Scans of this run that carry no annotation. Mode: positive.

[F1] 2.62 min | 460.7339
120.083(15)
166.085(10)
169.130(12)
178.888(13)
183.110(12)
195.117(11)
209.129(10)
233.138(14)
241.067(20)
263.141(100)
264.145(30)
267.179(12)
280.977(11)
289.214(12)
290.939(12)
303.138(15)
304.174(11)
329.659(14)
345.149(11)
347.420(12)
378.199(26)
378.714(17)
416.204(13)
418.967(11)
430.217(17)
451.738(21)
458.239(10)
460.737(32)

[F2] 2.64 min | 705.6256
117.019(5)
173.133(6)
197.124(16)
205.092(7)
248.067(8)
274.089(6)
297.148(8)
333.021(6)
338.890(7)
351.168(8)
376.713(7)
402.089(5)
428.251(6)
428.275(7)
511.280(7)
529.327(6)
542.805(5)
568.668(5)
568.718(6)
590.975(6)
602.020(7)
644.013(100)
645.014(43)
645.165(6)
646.034(7)
657.365(6)
670.047(5)
695.870(6)

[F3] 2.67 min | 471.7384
86.095(100)
87.100(36)
102.058(10)
132.101(45)
159.091(21)
165.075(8)
170.059(10)
173.129(13)
187.084(14)
222.103(9)
235.132(11)
245.186(44)
251.133(8)
296.152(29)
296.326(12)
299.104(9)
300.098(8)
324.146(48)
326.149(9)
334.992(8)
341.144(10)
349.053(8)
384.191(8)
392.687(8)
406.201(11)
435.175(18)
447.186(10)
449.191(8)

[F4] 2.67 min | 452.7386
120.077(12)
145.076(6)
148.899(6)
157.096(7)
179.123(6)
192.115(6)
196.114(6)
215.120(6)
218.137(6)
235.156(6)
237.138(8)
241.096(6)
263.140(100)
264.153(13)
265.147(8)
275.158(7)
321.676(9)
333.697(9)
347.703(6)
349.976(6)
350.182(13)
361.198(20)
370.699(20)
407.974(8)
408.230(15)
420.090(6)
429.734(10)
443.738(8)

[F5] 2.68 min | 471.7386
86.095(100)
87.098(13)
132.102(58)
133.106(9)
155.092(6)
173.127(8)
195.084(8)
245.184(33)
246.191(6)
251.137(6)
274.118(6)
281.316(7)
296.152(11)
311.039(5)
324.145(16)
332.219(9)
341.154(15)
347.654(6)
349.652(12)
350.179(6)
383.961(7)
397.190(12)
397.686(15)
398.183(6)
403.158(9)
435.182(16)
441.663(6)
453.180(6)

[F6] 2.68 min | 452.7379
166.089(12)
167.117(7)
185.095(12)
193.146(5)
221.085(6)
226.165(6)
237.136(6)
243.051(7)
263.139(100)
264.142(27)
265.141(8)
278.149(6)
278.862(6)
312.663(7)
316.175(7)
321.673(6)
322.168(7)
331.045(7)
336.977(5)
351.175(6)
353.150(6)
363.185(8)
370.205(12)
408.227(10)
435.327(7)
444.229(14)
444.730(6)
452.736(19)

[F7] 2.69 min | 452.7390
176.115(6)
177.104(7)
196.103(6)
263.143(100)
264.143(11)
274.727(9)
277.115(6)
308.155(5)
313.671(6)
315.900(7)
321.682(6)
322.157(6)
347.216(7)
351.178(7)
361.202(10)
370.203(6)
370.698(8)
380.236(6)
394.104(5)
400.214(5)
408.229(8)
409.240(5)
415.265(8)
416.239(6)
443.729(13)
444.223(9)
450.181(6)
452.739(41)

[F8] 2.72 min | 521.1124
167.006(6)
250.043(6)
255.111(8)
256.052(4)
279.114(5)
293.114(4)
297.055(5)
300.167(5)
317.067(5)
327.069(14)
345.080(72)
346.079(13)
347.074(11)
348.087(5)
371.133(6)
377.052(6)
379.184(5)
386.883(7)
399.962(5)
416.924(9)
444.129(7)
450.063(5)
452.888(5)
457.031(8)
458.995(5)
500.246(9)
519.284(5)
521.112(100)

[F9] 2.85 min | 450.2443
131.080(4)
141.022(12)
147.119(7)
175.041(5)
211.041(5)
246.002(9)
254.936(6)
257.081(10)
302.982(8)
309.173(7)
312.954(7)
328.006(13)
333.902(11)
338.116(6)
361.978(7)
362.843(7)
364.965(5)
376.812(5)
382.911(4)
384.945(7)
388.293(8)
396.235(6)
405.001(7)
421.956(10)
450.243(100)

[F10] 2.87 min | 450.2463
118.989(11)
124.080(14)
142.938(10)
177.113(14)
226.153(8)
228.088(11)
239.164(8)
273.227(15)
276.169(16)
278.158(7)
291.030(9)
291.109(11)
338.967(7)
368.840(7)
369.086(14)
388.149(7)
404.984(12)
412.087(6)
430.111(10)
430.999(7)
437.107(7)
439.043(12)
450.245(100)

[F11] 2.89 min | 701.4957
83.021(7)
115.894(5)
135.003(5)
207.118(8)
210.114(6)
229.151(8)
356.093(6)
362.007(4)
368.993(5)
405.071(7)
456.261(9)
459.045(5)
464.937(5)
538.927(7)
576.779(6)
598.917(6)
643.887(5)
644.009(100)
645.016(7)
657.232(7)
661.218(5)
676.778(7)
701.502(30)

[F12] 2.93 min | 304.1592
83.044(4)
85.063(7)
88.035(7)
105.128(7)
127.056(6)
137.099(6)
138.096(3)
167.924(6)
171.036(5)
182.154(14)
198.107(5)
200.169(6)
223.111(4)
240.134(5)
241.128(10)
242.142(5)
255.078(7)
257.134(4)
258.153(15)
276.887(4)
277.021(5)
286.134(3)
287.137(10)
304.158(100)

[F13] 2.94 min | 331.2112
85.026(8)
107.081(10)
158.026(8)
158.997(10)
182.061(7)
183.034(7)
199.079(10)
227.115(5)
234.962(7)
239.075(9)
239.169(18)
240.097(9)
251.116(8)
253.080(5)
255.114(8)
258.125(10)
262.925(15)
283.099(5)
295.204(12)
298.151(9)
302.121(5)
308.210(4)
315.139(6)
329.111(7)
331.212(100)

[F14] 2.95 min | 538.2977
89.058(11)
143.093(7)
223.135(6)
233.008(6)
243.089(5)
265.189(8)
269.058(4)
304.133(5)
313.215(5)
336.051(5)
343.029(4)
352.137(5)
353.662(6)
379.907(5)
379.935(5)
392.448(8)
419.093(6)
432.973(4)
470.885(4)
475.906(4)
477.221(5)
482.227(5)
519.895(4)
528.547(7)
533.044(6)
533.220(8)
535.191(5)
538.296(100)

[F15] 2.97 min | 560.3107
83.014(8)
89.055(9)
133.086(11)
169.046(11)
202.087(8)
237.076(6)
299.105(10)
336.162(15)
368.072(9)
370.979(12)
375.075(7)
385.090(11)
388.719(12)
441.989(9)
443.029(13)
453.059(10)
457.106(6)
463.102(8)
472.918(8)
473.963(9)
480.325(7)
481.125(8)
499.225(7)
520.963(9)
523.259(8)
531.001(6)
541.157(15)
560.310(100)

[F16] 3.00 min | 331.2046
136.079(24)
175.148(43)
181.101(20)
182.063(26)
190.156(23)
199.143(32)
210.186(49)
211.181(21)
211.202(30)
214.885(23)
225.127(28)
229.087(23)
230.128(25)
234.186(38)
240.178(20)
241.093(64)
255.113(37)
268.173(100)
269.179(23)
271.086(36)
283.105(42)
287.146(23)
291.120(27)
301.100(30)
309.066(21)
311.388(24)
312.159(24)
314.190(44)

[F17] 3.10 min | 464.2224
134.093(6)
173.097(4)
183.031(4)
203.072(18)
205.120(4)
225.102(4)
231.091(4)
257.120(5)
269.129(6)
278.986(4)
287.097(4)
288.161(37)
289.164(14)
297.125(19)
299.100(4)
299.130(4)
299.158(4)
306.129(4)
311.141(5)
355.176(5)
359.162(4)
361.036(4)
377.095(6)
391.189(4)
417.156(4)
445.148(7)
446.233(4)
464.216(100)

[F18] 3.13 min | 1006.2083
99.078(8)
216.857(6)
249.148(8)
251.124(11)
278.909(7)
329.136(8)
384.888(7)
385.204(6)
390.088(6)
486.222(8)
556.291(7)
637.831(7)
644.019(100)
644.612(8)
645.014(29)
645.986(8)
657.265(6)
665.320(6)
667.015(9)
694.740(8)
762.684(6)
789.278(7)
811.313(9)
849.217(6)
875.553(8)
912.840(6)
949.863(6)
991.973(6)

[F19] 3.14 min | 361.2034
120.966(7)
122.064(8)
135.116(10)
145.104(6)
163.109(10)
164.114(9)
167.074(7)
183.119(6)
216.110(6)
240.145(9)
259.104(6)
275.145(7)
278.933(6)
279.015(9)
294.108(7)
299.144(7)
300.145(8)
301.184(10)
309.189(11)
310.194(6)
328.198(12)
335.099(10)
339.936(8)
340.967(6)
343.195(10)
345.207(8)
359.124(7)
361.202(100)

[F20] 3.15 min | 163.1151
84.958(18)
109.043(18)
110.018(20)
113.044(20)
116.967(14)
119.042(12)
120.961(26)
121.099(15)
122.049(26)
128.049(40)
134.975(11)
135.015(14)
137.057(64)
140.057(22)
144.970(25)
149.064(100)
149.167(10)
150.052(22)
159.120(12)
163.115(24)

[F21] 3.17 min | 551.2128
121.081(7)
142.936(5)
194.881(5)
225.071(6)
251.150(4)
253.171(4)
271.932(5)
273.222(5)
303.099(7)
351.051(4)
375.104(5)
375.178(100)
375.859(5)
376.189(21)
377.182(6)
409.128(5)
410.922(6)
454.294(20)
457.244(8)
466.998(6)
480.093(5)
489.130(6)
494.209(4)
502.148(5)
506.187(5)
525.067(5)
549.165(5)
551.214(21)

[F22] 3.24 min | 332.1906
115.063(6)
135.119(5)
139.072(7)
196.871(5)
199.772(12)
210.182(5)
221.101(10)
225.118(7)
229.160(5)
239.077(4)
240.177(6)
251.151(14)
252.146(6)
268.169(14)
269.154(4)
270.173(4)
286.190(23)
308.893(6)
314.181(26)
315.187(8)
316.199(7)
330.202(6)
332.192(100)

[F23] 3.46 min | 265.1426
79.020(10)
133.102(5)
174.078(9)
175.005(6)
224.123(7)
265.140(100)

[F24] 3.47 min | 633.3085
83.021(3)
85.098(3)
199.017(4)
256.131(3)
281.246(41)
282.246(7)
283.248(3)
299.136(6)
317.242(3)
382.318(10)
397.308(3)
399.321(5)
418.347(4)
435.348(3)
448.209(3)
453.361(3)
457.278(63)
458.200(3)
458.280(8)
459.353(4)
465.288(3)
582.589(3)
593.202(4)
615.220(5)
615.247(6)
617.218(3)
631.299(6)
633.312(100)

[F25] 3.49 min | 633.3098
140.939(4)
199.023(8)
270.784(3)
273.129(4)
281.247(34)
282.248(14)
299.138(5)
307.131(4)
323.176(3)
351.999(3)
364.286(4)
366.245(3)
382.317(3)
399.337(6)
451.099(4)
457.277(62)
458.276(23)
472.303(4)
476.180(4)
508.992(3)
555.130(4)
582.242(3)
584.267(5)
591.203(3)
627.991(5)
631.211(5)
631.291(4)
633.310(100)

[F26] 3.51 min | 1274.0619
174.141(48)
226.119(62)
244.139(54)
338.097(57)
358.178(49)
443.195(82)
473.228(62)
576.346(56)
836.722(50)
1079.523(47)
1134.963(58)
1195.909(58)
1198.056(51)
1203.208(69)
1207.753(47)
1214.917(88)
1221.575(48)
1222.545(47)
1223.454(46)
1223.505(54)
1227.566(63)
1233.840(56)
1267.307(58)
1269.454(52)
1271.893(71)
1272.253(54)
1272.342(64)
1274.047(100)

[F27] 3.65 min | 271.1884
105.074(18)
164.073(9)
188.061(6)
193.198(6)
195.137(4)
209.191(7)
217.195(6)
219.778(7)
221.152(10)
225.191(7)
251.261(8)
253.118(7)
255.162(7)
269.031(8)
271.191(100)

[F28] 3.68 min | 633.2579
97.102(5)
139.045(5)
187.088(4)
209.088(5)
225.100(6)
252.180(5)
257.139(5)
266.118(4)
271.143(5)
280.119(4)
283.109(5)
299.137(50)
300.142(20)
310.111(4)
327.105(7)
336.108(5)
355.272(4)
363.181(7)
427.149(5)
429.166(5)
454.253(4)
459.351(5)
516.231(5)
572.995(4)
577.151(4)
586.647(5)
612.250(4)
633.257(100)

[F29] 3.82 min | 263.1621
79.052(9)
207.170(5)
209.091(11)
219.149(6)
220.935(11)
239.017(14)
263.162(100)

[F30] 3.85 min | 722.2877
198.091(5)
271.149(7)
273.121(7)
287.130(6)
294.992(8)
299.142(100)
299.185(7)
300.141(21)
317.111(7)
383.909(8)
406.154(9)
418.142(91)
419.150(19)
426.159(6)
427.216(5)
436.151(9)
448.662(6)
560.255(8)
566.098(8)
587.056(8)
595.027(7)
605.201(6)
631.171(6)
660.978(8)
701.981(5)
704.265(27)
705.276(25)
706.267(11)

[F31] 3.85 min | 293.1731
181.011(5)
188.145(6)
212.057(6)
215.052(6)
215.142(11)
220.990(8)
221.156(10)
239.057(7)
273.148(10)
279.095(8)
291.124(13)
293.172(100)

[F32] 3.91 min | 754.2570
286.131(18)
299.139(58)
300.141(12)
329.098(14)
450.112(28)
452.120(9)
468.124(14)
470.120(4)
512.239(5)
584.265(100)
585.268(27)
586.282(11)
736.254(8)

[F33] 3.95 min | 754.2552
101.110(9)
209.164(8)
231.096(11)
234.083(9)
286.130(63)
287.131(11)
288.027(8)
299.139(73)
305.869(11)
318.100(12)
322.011(15)
359.210(9)
363.061(9)
366.137(9)
389.970(8)
429.236(11)
450.114(36)
451.110(11)
468.135(15)
508.236(10)
577.049(10)
580.969(11)
584.265(100)
585.262(62)
595.644(12)
658.896(11)
750.320(12)
752.511(20)

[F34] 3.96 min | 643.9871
182.931(66)
209.154(45)
312.862(45)
351.222(36)
394.159(41)
438.274(47)
440.809(41)
448.715(29)
449.539(36)
458.052(53)
466.048(29)
535.080(52)
535.132(100)
549.062(28)
560.127(53)
562.764(55)
569.352(38)
577.287(41)
583.017(64)
584.098(53)
585.238(34)
587.706(38)
603.127(41)
604.087(28)
621.195(34)
625.391(45)
641.171(33)
642.401(43)

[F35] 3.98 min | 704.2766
181.087(7)
199.117(5)
271.145(16)
274.100(6)
284.126(8)
290.182(5)
299.141(100)
300.147(13)
317.240(6)
327.155(5)
331.106(11)
345.990(4)
356.145(6)
375.053(6)
378.919(6)
418.142(29)
419.149(17)
431.153(6)
453.222(5)
567.139(6)
621.083(5)
643.346(5)
644.007(65)
644.995(10)
659.985(5)
669.282(8)
687.377(5)
690.980(5)

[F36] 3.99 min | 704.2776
82.941(7)
187.028(7)
259.125(6)
299.006(5)
299.140(58)
300.150(14)
309.998(8)
319.136(6)
367.987(8)
402.152(5)
406.150(13)
407.151(5)
418.143(34)
419.089(7)
419.129(5)
419.166(8)
420.140(5)
552.826(6)
560.287(7)
595.291(5)
600.779(8)
622.132(7)
644.010(100)
645.015(19)
660.817(5)
675.251(5)
682.052(5)
691.289(5)

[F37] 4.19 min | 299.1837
112.083(10)
167.110(10)
195.178(4)
222.159(5)
253.174(9)
279.240(8)
297.254(9)
299.183(100)

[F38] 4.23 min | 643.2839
93.061(6)
142.934(5)
224.053(5)
265.003(7)
283.014(20)
284.018(5)
285.003(5)
286.985(8)
287.231(5)
325.153(5)
339.309(7)
345.144(5)
371.215(5)
402.272(5)
461.204(13)
463.224(20)
464.284(6)
481.242(6)
523.204(5)
526.277(5)
527.151(5)
623.251(5)
624.370(5)
626.285(6)
640.767(5)
641.241(6)
641.284(14)
643.284(100)

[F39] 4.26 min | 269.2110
80.943(43)
107.087(43)
203.021(24)
223.210(24)
251.202(88)
269.214(100)

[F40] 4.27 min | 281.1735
84.959(5)
167.139(3)
178.896(4)
183.141(6)
184.207(4)
185.018(4)
192.955(4)
219.978(4)
223.133(52)
223.166(4)
225.067(5)
259.170(5)
261.029(5)
263.232(3)
281.174(100)

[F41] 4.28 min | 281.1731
90.973(11)
97.099(8)
109.099(8)
114.969(5)
125.013(6)
153.053(6)
170.966(9)
179.181(9)
203.178(5)
223.132(21)
224.131(8)
241.934(5)
263.165(7)
271.117(12)
279.174(6)
281.173(100)

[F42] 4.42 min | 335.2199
95.008(9)
134.995(5)
163.076(7)
177.096(10)
228.125(5)
260.862(11)
264.170(13)
275.096(12)
333.173(9)
335.223(100)

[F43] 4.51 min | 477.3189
83.019(5)
86.093(6)
143.086(6)
167.114(6)
203.032(5)
205.056(4)
206.160(7)
221.955(4)
244.862(4)
287.070(5)
307.100(5)
311.121(4)
337.284(6)
405.271(4)
411.087(8)
415.231(5)
415.304(4)
431.377(7)
439.193(4)
447.039(7)
461.321(6)
465.200(4)
474.357(4)
475.306(13)
475.564(3)
475.677(4)
477.319(100)

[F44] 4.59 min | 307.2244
81.068(8)
83.044(7)
121.104(11)
147.122(11)
168.137(10)
177.943(6)
184.891(11)
189.162(11)
193.158(8)
195.106(7)
204.023(9)
250.220(7)
291.192(6)
299.149(6)
303.086(5)
305.180(7)
307.223(100)

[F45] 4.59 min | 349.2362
85.061(8)
129.959(8)
133.087(11)
181.106(8)
194.081(7)
207.064(9)
215.991(7)
263.108(6)
263.197(10)
278.074(8)
287.936(6)
311.198(6)
313.130(5)
313.257(6)
327.182(8)
347.250(7)
349.235(100)

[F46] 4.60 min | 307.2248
81.069(7)
82.945(4)
83.082(9)
134.961(5)
151.110(9)
161.135(6)
217.196(13)
235.219(7)
252.102(6)
291.219(6)
305.279(7)
307.224(100)

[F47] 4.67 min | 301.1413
123.113(9)
126.071(11)
139.100(9)
141.982(7)
148.039(9)
156.974(7)
159.112(7)
167.122(6)
171.139(8)
177.168(11)
181.154(14)
190.999(7)
199.170(7)
199.204(10)
208.848(7)
227.101(10)
247.231(8)
255.117(5)
256.274(12)
257.190(6)
265.243(6)
266.261(10)
268.988(8)
275.162(9)
283.264(12)
284.287(7)
299.150(7)
301.145(100)

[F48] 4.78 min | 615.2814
118.917(9)
140.070(7)
240.914(6)
247.241(10)
270.110(8)
272.005(7)
279.144(10)
287.168(8)
311.142(49)
320.229(7)
321.243(13)
329.148(100)
341.293(9)
375.120(10)
437.130(8)
442.266(8)
450.744(9)
480.231(8)
495.302(11)
519.225(7)
537.228(10)
547.285(10)
558.010(8)
560.991(8)
577.551(8)
580.125(10)
595.547(8)
609.174(8)

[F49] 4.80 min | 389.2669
152.071(9)
163.148(8)
195.135(5)
229.169(12)
231.139(7)
244.837(8)
277.176(7)
279.214(11)
326.258(6)
328.274(8)
330.250(6)
332.224(5)
332.273(5)
343.177(8)
345.240(16)
354.258(7)
355.272(25)
373.272(5)
375.014(13)
383.256(10)
385.979(9)
387.250(22)
389.268(100)

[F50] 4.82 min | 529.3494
80.945(13)
117.071(16)
172.991(8)
198.953(11)
213.165(10)
224.934(12)
225.118(10)
233.190(9)
289.182(22)
290.184(8)
307.188(20)
307.266(7)
308.197(15)
309.197(17)
312.801(7)
318.124(10)
333.270(15)
343.225(8)
371.261(9)
428.208(9)
449.305(12)
469.277(11)
494.940(8)
509.217(9)
511.365(7)
511.402(11)
527.338(18)
529.345(100)

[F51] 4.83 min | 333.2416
96.086(7)
119.086(6)
146.910(5)
159.966(5)
162.916(6)
167.074(4)
192.844(7)
224.124(4)
240.268(17)
249.173(3)
269.104(5)
274.904(3)
290.100(3)
290.963(4)
300.267(6)
331.103(3)
331.218(4)
331.257(4)
331.297(3)
333.243(100)

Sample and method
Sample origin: Homo sapiens
Instrument: maXis
Study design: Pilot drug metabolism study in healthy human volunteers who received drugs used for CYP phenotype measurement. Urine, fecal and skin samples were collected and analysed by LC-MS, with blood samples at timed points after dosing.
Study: DrugMetabolism
Repository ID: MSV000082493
